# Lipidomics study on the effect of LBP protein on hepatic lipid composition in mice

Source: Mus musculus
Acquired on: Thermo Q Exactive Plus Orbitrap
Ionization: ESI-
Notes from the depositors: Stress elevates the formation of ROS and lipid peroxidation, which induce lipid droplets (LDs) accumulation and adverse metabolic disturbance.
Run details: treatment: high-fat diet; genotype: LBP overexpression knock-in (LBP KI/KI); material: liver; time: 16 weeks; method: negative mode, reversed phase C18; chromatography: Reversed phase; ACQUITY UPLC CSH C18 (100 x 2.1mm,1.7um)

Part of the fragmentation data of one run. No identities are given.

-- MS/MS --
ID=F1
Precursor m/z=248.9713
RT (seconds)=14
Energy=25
248.9713   999
180.9103   648
112.9838   624
198.9207   37
220.9031   36
152.9151   21
136.9080   18

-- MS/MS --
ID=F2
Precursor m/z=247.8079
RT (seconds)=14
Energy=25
247.8078   999
227.0028   87
111.0791   23
110.9308   22

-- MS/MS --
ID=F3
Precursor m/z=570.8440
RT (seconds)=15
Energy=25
304.9121   999
434.8683   382
174.9546   247
288.9338   66
242.9821   61

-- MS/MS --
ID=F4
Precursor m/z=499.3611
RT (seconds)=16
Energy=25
125.0953   999
255.2315   832
294.8849   823
187.0960   474
243.1225   455
499.3634   439
261.1321   357
174.9540   280
304.9117   253
250.8954   163
164.9260   151
229.9433   125
158.9761   104
470.2401   83
207.9178   81
124.0315   79
75.0501   76

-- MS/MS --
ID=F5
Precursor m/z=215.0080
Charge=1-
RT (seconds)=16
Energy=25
215.0077   999
214.9583   9
215.1262   7

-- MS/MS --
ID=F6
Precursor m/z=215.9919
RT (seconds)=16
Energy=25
215.9911   999
144.0066   23

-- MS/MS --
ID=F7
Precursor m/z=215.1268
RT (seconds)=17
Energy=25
215.0078   999
215.0567   10
215.0469   7
215.1257   6
214.9586   5

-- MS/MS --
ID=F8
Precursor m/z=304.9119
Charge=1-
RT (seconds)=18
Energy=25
174.9540   999
146.9592   181
304.9116   37
158.9762   20

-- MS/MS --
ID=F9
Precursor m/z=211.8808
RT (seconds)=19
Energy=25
126.9031   999
211.8808   214

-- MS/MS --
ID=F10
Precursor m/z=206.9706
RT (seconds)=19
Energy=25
162.9809   999
206.9708   452
118.9911   151
121.0273   20

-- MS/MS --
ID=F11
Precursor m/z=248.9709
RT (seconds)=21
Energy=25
248.9713   999
112.9838   815
180.9102   788
198.9209   43
152.9157   38
136.9079   31
220.9035   20

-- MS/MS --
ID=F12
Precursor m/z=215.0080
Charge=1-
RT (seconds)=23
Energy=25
215.0079   999
215.0568   9
215.1258   7
215.0470   6
214.9692   5

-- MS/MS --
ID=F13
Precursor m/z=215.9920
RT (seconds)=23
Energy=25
215.9913   999
144.0071   21

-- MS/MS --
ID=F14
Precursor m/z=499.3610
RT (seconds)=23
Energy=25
255.2311   999
125.0952   911
294.8856   904
261.1316   637
243.1220   549
187.0953   510
499.3574   408
174.9537   310
304.9113   220
201.0693   122
446.1653   121
424.4052   112
295.0744   111
97.0638   93

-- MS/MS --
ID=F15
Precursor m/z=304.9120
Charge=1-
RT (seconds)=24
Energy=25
174.9542   999
146.9593   174
304.9123   40
158.9775   21

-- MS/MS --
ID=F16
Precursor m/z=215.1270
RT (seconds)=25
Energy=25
215.0079   999
214.9583   9
215.1263   7
215.0467   7
215.0559   6

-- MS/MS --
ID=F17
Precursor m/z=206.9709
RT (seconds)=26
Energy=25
162.9810   999
206.9709   483
118.9912   147

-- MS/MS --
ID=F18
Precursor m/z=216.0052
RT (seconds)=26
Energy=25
144.0072   999

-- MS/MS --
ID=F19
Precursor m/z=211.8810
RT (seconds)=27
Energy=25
126.9031   999
211.8808   196

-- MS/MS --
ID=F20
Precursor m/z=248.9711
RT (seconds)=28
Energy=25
248.9714   999
112.9839   609
180.9104   537
198.9210   32
136.9080   25
180.9711   18
152.9154   16
110.9340   14

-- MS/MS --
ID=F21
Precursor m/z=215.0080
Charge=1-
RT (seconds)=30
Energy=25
215.0078   999
215.0569   9
215.1257   6
215.0469   6

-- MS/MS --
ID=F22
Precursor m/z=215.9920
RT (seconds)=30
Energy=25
215.9915   999
144.0070   26

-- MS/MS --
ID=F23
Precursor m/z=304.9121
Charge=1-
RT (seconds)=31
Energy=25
174.9543   999
146.9593   182
304.9116   42

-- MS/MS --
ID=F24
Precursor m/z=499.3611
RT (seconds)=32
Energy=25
255.2309   999
125.0952   934
294.8860   681
187.0954   487
243.1222   438
261.1332   436
499.3620   391
174.9538   242
164.9255   203
304.9147   180
362.8771   150
278.9116   141
250.8953   138
158.9760   127
126.9031   110
118.0305   96
99.0943   85
367.9922   84

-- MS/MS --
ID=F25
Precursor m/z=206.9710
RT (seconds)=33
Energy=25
162.9810   999
206.9709   450
118.9912   144
121.0279   33
161.0435   23

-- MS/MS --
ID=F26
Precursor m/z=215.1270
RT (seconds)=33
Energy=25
215.0079   999
214.9581   8
215.0468   7
215.1257   6
215.0559   6

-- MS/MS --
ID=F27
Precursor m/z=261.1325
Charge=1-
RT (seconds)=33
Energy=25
187.0956   999
261.1327   534
125.0955   432
126.9031   278
214.9254   201
90.9320   108
154.9485   54
107.9126   50
110.0183   46
137.0989   44

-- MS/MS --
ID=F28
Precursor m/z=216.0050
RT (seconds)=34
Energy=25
144.0074   999

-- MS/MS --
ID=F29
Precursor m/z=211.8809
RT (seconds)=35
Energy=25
126.9032   999
211.8806   217
135.1545   25

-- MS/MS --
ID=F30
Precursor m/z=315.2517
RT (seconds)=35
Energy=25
315.2517   999
178.9476   56
227.7624   45
246.9439   29
112.9840   28
287.2205   21
269.2103   21
297.2401   21
246.8824   21
110.9324   15

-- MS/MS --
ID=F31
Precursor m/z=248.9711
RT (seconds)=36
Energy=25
248.9713   999
112.9838   600
180.9103   599
198.9207   23
152.9161   17
220.9034   17
180.9710   13

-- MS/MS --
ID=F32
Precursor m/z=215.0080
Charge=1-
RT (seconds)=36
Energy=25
215.0079   999
215.1261   8
214.9593   7
215.0571   6
215.0466   6

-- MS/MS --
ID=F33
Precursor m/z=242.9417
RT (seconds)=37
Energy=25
174.9541   999
146.9593   286

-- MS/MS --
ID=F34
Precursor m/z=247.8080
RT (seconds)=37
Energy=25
247.8080   999
168.7234   23
169.1164   22
85.4772   21
80.4511   20

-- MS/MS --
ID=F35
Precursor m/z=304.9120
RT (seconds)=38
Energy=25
174.9542   999
146.9593   167
304.9117   44
158.9769   28

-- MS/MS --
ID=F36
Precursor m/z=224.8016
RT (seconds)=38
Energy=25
224.8015   999
126.9031   65

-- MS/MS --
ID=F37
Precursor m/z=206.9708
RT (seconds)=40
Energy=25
162.9810   999
206.9710   458
118.9911   156
121.0276   33
161.0435   24

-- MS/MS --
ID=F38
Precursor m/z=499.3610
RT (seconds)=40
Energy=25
255.2316   999
125.0952   958
294.8864   608
187.0957   502
261.1328   454
243.1219   398
499.3624   351
304.9114   217
174.9543   204
226.9641   130

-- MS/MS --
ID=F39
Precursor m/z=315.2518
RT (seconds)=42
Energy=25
315.2517   999
178.9480   47
287.2201   33
246.8808   23
231.2212   20
112.9834   19
235.2140   17
110.9383   13

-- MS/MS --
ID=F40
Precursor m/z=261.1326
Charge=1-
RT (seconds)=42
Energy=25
187.0956   999
261.1333   525
125.0954   416
126.9035   179
214.9247   154
90.9317   73
110.9365   63
144.8987   60
106.9784   55
215.0047   48
145.0219   47
167.9235   41

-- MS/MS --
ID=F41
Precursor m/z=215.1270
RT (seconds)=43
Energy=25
215.0079   999
215.1263   9
214.9590   8
215.0466   6
215.0571   6
214.9689   5

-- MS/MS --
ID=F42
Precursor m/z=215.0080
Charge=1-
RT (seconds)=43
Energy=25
215.0079   999
214.9589   8
215.1263   6
215.0571   6

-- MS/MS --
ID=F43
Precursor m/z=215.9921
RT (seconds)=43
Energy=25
215.9915   999
144.0070   24

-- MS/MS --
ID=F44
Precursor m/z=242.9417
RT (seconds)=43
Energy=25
174.9542   999
146.9593   276

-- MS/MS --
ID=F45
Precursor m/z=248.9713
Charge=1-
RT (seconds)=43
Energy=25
248.9714   999
112.9838   449
180.9102   384
198.9215   24
168.0419   10

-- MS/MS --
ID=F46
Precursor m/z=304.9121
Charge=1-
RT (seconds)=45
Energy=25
174.9542   999
146.9593   187
304.9122   41
158.9769   28

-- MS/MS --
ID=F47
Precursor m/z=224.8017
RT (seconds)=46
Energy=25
224.8015   999
126.9032   60

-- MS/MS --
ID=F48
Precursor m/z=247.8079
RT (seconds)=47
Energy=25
247.8079   999
88.9537   25

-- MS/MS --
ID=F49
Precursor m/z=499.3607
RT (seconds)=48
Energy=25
255.2310   999
125.0954   830
294.8854   637
499.3633   507
261.1321   441
187.0956   334
243.1218   271
174.9539   236
304.9113   143
229.9622   133
164.9239   116
362.8765   102
282.9448   87

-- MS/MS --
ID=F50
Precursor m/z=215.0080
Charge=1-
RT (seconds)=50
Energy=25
215.0078   999
215.0564   8
215.0469   7
214.9584   6
215.1259   6

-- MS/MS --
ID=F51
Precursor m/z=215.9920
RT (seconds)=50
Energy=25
215.9916   999
144.0070   21

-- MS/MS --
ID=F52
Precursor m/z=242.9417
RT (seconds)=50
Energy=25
174.9542   999
146.9593   268

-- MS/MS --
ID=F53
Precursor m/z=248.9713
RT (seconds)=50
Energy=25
248.9713   999
112.9838   495
180.9103   421
136.9081   36
198.9211   24
152.9152   19
180.9705   14

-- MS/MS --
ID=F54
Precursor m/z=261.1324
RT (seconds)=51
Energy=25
187.0957   999
126.9031   828
261.1342   463
125.0952   379
214.9241   155
169.0486   50
183.2160   41
200.8115   40

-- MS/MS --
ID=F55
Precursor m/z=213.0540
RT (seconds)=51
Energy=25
213.0538   999
169.0856   42
169.1216   39
197.9898   37
151.1109   17
195.1004   14
168.0272   9
130.1115   8
88.9500   8

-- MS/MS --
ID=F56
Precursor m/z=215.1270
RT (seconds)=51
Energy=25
215.0079   999
215.0573   7
215.1260   7
214.9593   6
215.0467   6
214.9690   5

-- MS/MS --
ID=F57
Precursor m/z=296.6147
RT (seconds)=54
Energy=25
296.6148   999
96.9581   38
274.8812   10

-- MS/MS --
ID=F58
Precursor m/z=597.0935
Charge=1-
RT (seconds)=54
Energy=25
92.9263   999

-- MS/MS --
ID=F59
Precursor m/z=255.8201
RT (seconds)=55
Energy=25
219.8435   999
124.0056   139
119.0332   121
255.8204   73
196.0229   70
101.0227   58
168.0277   47
100.0384   21

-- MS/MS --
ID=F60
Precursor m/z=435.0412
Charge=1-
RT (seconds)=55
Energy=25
92.9263   999
124.0058   72
98.2551   29
260.4270   24
367.4932   24
110.9207   22
109.7811   21

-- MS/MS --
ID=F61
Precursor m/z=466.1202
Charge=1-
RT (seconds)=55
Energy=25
124.0055   999
79.9556   32

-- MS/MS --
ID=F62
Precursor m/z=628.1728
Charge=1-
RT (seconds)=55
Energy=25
124.0055   999
79.9556   50

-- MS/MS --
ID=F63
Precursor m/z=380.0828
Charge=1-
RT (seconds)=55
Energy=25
380.0845   999
161.0439   666
162.0471   489
222.0676   435
180.0576   358
101.0227   341
179.0549   301
113.0225   208
89.0226   192
264.0781   181
221.0645   176
114.0261   138
102.0259   137
119.0332   137
144.0359   125
143.0327   107
90.0262   84
120.0363   77

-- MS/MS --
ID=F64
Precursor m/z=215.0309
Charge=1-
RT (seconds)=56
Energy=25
215.0312   999
89.0226   90

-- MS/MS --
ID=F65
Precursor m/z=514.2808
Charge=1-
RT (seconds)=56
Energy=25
514.2807   999
128.5664   12

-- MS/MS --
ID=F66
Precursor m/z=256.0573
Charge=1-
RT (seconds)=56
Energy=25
256.0537   999
219.8435   724
119.0331   568
124.0055   547
196.0234   338
101.0227   329
168.0276   284
100.0386   118
89.0224   92
220.0806   80
166.0152   60
176.0255   57
144.8917   41
124.0381   41
142.0488   39
116.0217   32

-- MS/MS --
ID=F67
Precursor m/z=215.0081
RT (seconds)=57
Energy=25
215.0085   999
89.0226   25
179.0544   12
119.0332   10
101.0225   9
113.0223   8

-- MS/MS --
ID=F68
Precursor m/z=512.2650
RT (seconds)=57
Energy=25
512.2650   999
128.0627   11
128.0745   5

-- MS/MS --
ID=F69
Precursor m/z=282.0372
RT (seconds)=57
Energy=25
244.0636   999
150.0402   345
282.0380   134
111.0184   125
222.0679   119
112.0219   106
201.0580   103
246.0682   46
214.0462   43
111.0267   34
110.0231   31
89.0226   28
101.0225   25
221.0645   25
124.0058   25
153.0369   22

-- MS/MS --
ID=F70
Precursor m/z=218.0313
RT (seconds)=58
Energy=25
88.0387   999
146.0804   442
218.0333   90
128.0337   27
89.0225   20

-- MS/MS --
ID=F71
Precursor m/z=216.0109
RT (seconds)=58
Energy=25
216.0109   999
144.0075   24
90.0258   21
173.0907   18
180.0572   12
89.0225   10
102.0258   8
120.0364   8
114.0256   8
125.8714   8
198.0866   7
127.8684   7
203.0080   6

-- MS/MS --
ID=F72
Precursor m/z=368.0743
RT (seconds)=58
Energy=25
124.0055   999
308.0853   23
79.9556   23

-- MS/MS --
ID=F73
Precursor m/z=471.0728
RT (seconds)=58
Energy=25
128.9577   999
161.0435   420
305.0260   244
221.0649   231
128.0334   216
179.0542   182
101.0226   117
129.0367   81
113.0227   72
143.0332   70
89.0228   46
341.1066   44
119.0332   40
263.0772   35
97.0277   32
142.9734   31
245.0035   29
181.9641   28

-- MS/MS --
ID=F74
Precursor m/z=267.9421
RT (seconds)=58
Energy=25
135.0294   999
136.0337   873
148.9081   81
